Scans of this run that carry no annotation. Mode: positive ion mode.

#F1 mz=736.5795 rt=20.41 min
#M/Z rel_int
184.0461 1.000
185.0452 0.277
186.0559 0.104

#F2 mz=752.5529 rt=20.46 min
#M/Z rel_int
365.2442 1.000
364.2762 0.835
388.2836 0.656
366.2680 0.596
391.2997 0.530
734.5317 0.486
389.2766 0.424
390.2808 0.357
387.2908 0.291
392.2715 0.264
362.2548 0.114
709.4647 0.106
363.4230 0.105
361.2127 0.072
611.6019 0.067
693.4523 0.051
733.4586 0.044
267.3161 0.040

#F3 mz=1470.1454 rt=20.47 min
#M/Z rel_int
735.6111 1.000
734.6255 0.567
736.5854 0.545
749.5759 0.152
748.5608 0.085
750.6629 0.084
1411.1237 0.056
918.6714 0.053
733.9929 0.043
919.6260 0.041

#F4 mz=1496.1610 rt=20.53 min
#M/Z rel_int
761.6500 1.000
735.6287 0.843
760.6100 0.637
734.5793 0.565
762.6970 0.521
736.6154 0.463
775.6161 0.145
749.6633 0.142
1437.1709 0.123
748.6433 0.113
776.7139 0.102
774.6213 0.078
944.7129 0.075
750.7173 0.065
918.5985 0.047

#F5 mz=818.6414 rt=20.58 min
#M/Z rel_int
760.5677 1.000
184.0007 0.652
677.5960 0.113
578.4058 0.086
633.6495 0.058

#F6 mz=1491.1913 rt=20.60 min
#M/Z rel_int
943.5265 1.000
760.5181 0.824
731.5450 0.463
774.5407 0.075
730.5031 0.058

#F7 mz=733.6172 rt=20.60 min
#M/Z rel_int
184.0324 1.000
185.0495 0.314
715.5650 0.122
186.0648 0.111

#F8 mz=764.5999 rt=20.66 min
#M/Z rel_int
184.0745 1.000
186.0789 0.482
185.0781 0.470
187.0823 0.107
764.6020 0.067

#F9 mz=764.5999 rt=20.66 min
#M/Z rel_int
184.0443 1.000
185.0829 0.570
186.0883 0.498
187.0716 0.114

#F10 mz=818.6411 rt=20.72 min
#M/Z rel_int
760.6732 1.000
633.6746 0.451
677.6552 0.139
760.0208 0.126
184.0934 0.061

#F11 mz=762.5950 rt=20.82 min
#M/Z rel_int
184.0799 1.000
185.0820 0.240
378.2987 0.105
186.0750 0.067
385.3882 0.053

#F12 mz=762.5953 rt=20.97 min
#M/Z rel_int
184.0533 1.000
185.0495 0.240
186.1209 0.069
719.5759 0.065

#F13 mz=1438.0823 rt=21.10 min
#M/Z rel_int
578.5664 1.000
577.5823 0.713
872.7045 0.476
718.5520 0.322
873.6942 0.166
1259.5449 0.153
1099.7205 0.152

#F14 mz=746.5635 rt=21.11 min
#M/Z rel_int
184.0745 1.000
605.5449 0.311
176.9935 0.247
185.0781 0.077
592.5332 0.076
570.5507 0.062

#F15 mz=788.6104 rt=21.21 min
#M/Z rel_int
184.0746 1.000
185.0781 0.212
186.0788 0.073

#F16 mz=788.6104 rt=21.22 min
#M/Z rel_int
183.9752 1.000
185.0035 0.244
506.2413 0.110
185.9944 0.092

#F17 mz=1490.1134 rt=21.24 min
#M/Z rel_int
604.6471 1.000
603.8159 0.762
744.6356 0.594
745.7362 0.442
605.7041 0.219

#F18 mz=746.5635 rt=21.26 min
#M/Z rel_int
184.0746 1.000
605.5450 0.868
604.5408 0.115
185.0790 0.102
265.2534 0.081
266.2582 0.072
603.5419 0.060
95.0858 0.045
176.9928 0.044

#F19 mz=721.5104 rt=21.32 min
#M/Z rel_int
184.0602 1.000
185.0721 0.121
580.6796 0.103

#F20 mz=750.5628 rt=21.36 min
#M/Z rel_int
184.0438 1.000
706.5066 0.299
626.5879 0.254
185.0553 0.217
707.5495 0.186
663.4327 0.176
392.2258 0.124
625.5234 0.070
364.2547 0.053
732.6188 0.050

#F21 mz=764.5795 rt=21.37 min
#M/Z rel_int
378.2550 1.000
387.2840 0.515
746.5258 0.160
404.2347 0.151

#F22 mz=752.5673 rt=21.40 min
#M/Z rel_int
390.3235 1.000
364.3127 0.494
611.5899 0.339
363.3673 0.330
389.3468 0.301
734.5803 0.221

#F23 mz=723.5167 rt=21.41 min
#M/Z rel_int
625.5211 1.000
184.0744 0.835
603.5385 0.760
146.9827 0.629
599.5029 0.591
186.0785 0.412
120.9664 0.334
185.0776 0.329
577.5213 0.308
133.0869 0.155
608.4030 0.115
187.0828 0.112
552.3411 0.097
160.0715 0.054
664.4629 0.053
669.3854 0.053
680.4731 0.052
265.2546 0.051
704.4118 0.049
324.0197 0.049
439.2202 0.048
274.2296 0.048
607.3965 0.045
493.2552 0.045
578.9465 0.044
540.7100 0.044
164.0087 0.043
324.3488 0.042

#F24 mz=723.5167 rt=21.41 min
#M/Z rel_int
625.4987 1.000
599.4916 0.571
664.5085 0.446
603.5043 0.163
706.5665 0.144
184.0294 0.132
186.1670 0.098
663.8758 0.087
185.0194 0.067
680.5792 0.061
705.9370 0.056

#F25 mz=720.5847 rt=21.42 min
#M/Z rel_int
184.0825 1.000
185.0708 0.231
579.6282 0.120
186.0781 0.107

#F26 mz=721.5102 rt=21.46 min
#M/Z rel_int
184.0746 1.000
186.0790 0.448
185.0781 0.438
187.0825 0.116
133.0871 0.054

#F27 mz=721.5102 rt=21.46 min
#M/Z rel_int
184.0341 1.000
705.5430 0.833
663.3127 0.639
185.1046 0.510
186.1801 0.388
187.1721 0.183
480.4113 0.159
663.9236 0.145
581.5607 0.128
679.4938 0.112
323.2963 0.072
483.3488 0.071
607.4189 0.069
482.3507 0.067
576.5734 0.059
261.1462 0.055
479.5871 0.053

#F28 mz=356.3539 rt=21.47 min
#M/Z rel_int
338.3410 1.000
356.3520 0.899
314.2729 0.200
285.2004 0.094
88.1034 0.059
268.8569 0.058
296.1978 0.055
146.1513 0.055
315.0441 0.046

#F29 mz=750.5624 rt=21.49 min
#M/Z rel_int
184.0743 1.000
185.0780 0.249
186.0791 0.113

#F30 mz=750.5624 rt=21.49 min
#M/Z rel_int
184.0484 1.000
707.6752 0.312
663.5805 0.298
626.6181 0.283
185.0931 0.262
392.3979 0.258
652.7941 0.205
364.3199 0.188
390.4752 0.142
603.5932 0.107
625.6158 0.101
706.7437 0.100
462.4957 0.099
732.7741 0.097
610.4957 0.094
359.2980 0.090
393.1700 0.068
609.6010 0.068
387.2831 0.066
627.3989 0.063
562.6309 0.050
721.2559 0.043

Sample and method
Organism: Homo sapiens
Acquired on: LTQ Orbitrap Velos
Treatment: viral protein orf8 plasmid
Time: 48 h
Strain: HEK293T
Material: cells
Study: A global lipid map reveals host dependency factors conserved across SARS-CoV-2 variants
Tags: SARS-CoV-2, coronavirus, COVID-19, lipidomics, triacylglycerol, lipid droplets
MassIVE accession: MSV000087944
